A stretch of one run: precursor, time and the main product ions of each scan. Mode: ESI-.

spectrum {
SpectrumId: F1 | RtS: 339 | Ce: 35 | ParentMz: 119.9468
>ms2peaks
57.5685 (0.06)
61.9880 (1.00)
64.0580 (0.06)
70.2797 (0.06)
80.1921 (0.06)
102.4139 (0.06)
}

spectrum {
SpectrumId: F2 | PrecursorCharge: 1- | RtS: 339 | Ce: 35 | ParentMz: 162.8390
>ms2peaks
56.0513 (0.48)
61.9880 (0.67)
145.8816 (0.51)
162.8383 (1.00)
}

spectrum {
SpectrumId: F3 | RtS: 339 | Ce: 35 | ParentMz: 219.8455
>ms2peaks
73.0184 (0.67)
95.1069 (0.59)
139.8868 (0.71)
149.9752 (1.00)
149.9816 (0.83)
149.9888 (0.90)
210.0275 (0.71)
219.8455 (0.88)
}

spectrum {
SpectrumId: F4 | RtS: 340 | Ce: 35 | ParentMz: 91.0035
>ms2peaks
56.7191 (0.91)
57.9312 (0.93)
61.8723 (1.00)
74.2098 (0.99)
84.2546 (0.91)
}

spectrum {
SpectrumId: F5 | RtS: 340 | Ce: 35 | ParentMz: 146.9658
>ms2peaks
61.9881 (1.00)
}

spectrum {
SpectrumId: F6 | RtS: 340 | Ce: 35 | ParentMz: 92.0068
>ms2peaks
50.9588 (0.76)
54.3905 (0.85)
57.7733 (1.00)
70.0167 (0.95)
82.6721 (0.94)
}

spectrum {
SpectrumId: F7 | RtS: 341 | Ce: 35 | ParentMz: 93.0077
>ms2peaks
50.2364 (0.63)
56.8818 (0.65)
59.7141 (0.77)
59.9531 (0.77)
60.1221 (0.66)
60.3526 (0.69)
61.4248 (0.75)
62.5640 (1.00)
65.1298 (0.66)
66.9837 (0.86)
68.0415 (0.70)
75.1597 (0.74)
86.8552 (0.66)
}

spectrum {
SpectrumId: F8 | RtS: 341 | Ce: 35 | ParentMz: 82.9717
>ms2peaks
52.5018 (1.00)
63.5229 (0.88)
75.2073 (0.79)
}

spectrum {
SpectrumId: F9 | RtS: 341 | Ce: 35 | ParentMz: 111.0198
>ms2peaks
56.9511 (0.96)
78.9587 (0.82)
89.9195 (0.79)
111.0196 (1.00)
}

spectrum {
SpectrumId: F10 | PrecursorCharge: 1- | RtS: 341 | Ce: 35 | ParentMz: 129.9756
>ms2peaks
61.9881 (1.00)
}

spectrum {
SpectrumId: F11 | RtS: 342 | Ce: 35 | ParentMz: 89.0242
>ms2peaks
57.7868 (0.16)
73.1052 (0.12)
74.4137 (0.14)
75.5934 (0.12)
78.3717 (0.14)
80.0825 (0.13)
89.0241 (1.00)
}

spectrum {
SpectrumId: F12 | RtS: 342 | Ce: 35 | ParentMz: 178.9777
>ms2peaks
56.0689 (0.20)
72.9955 (0.21)
90.9977 (1.00)
97.9154 (0.23)
101.9036 (0.22)
103.8740 (0.21)
103.9520 (0.23)
134.9873 (0.57)
135.1662 (0.24)
}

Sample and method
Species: Vibrio cholerae
MS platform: Thermo Fusion Orbitrap
Material: bacterial cells
Strain: N16961 background
Method: rp neg
Sample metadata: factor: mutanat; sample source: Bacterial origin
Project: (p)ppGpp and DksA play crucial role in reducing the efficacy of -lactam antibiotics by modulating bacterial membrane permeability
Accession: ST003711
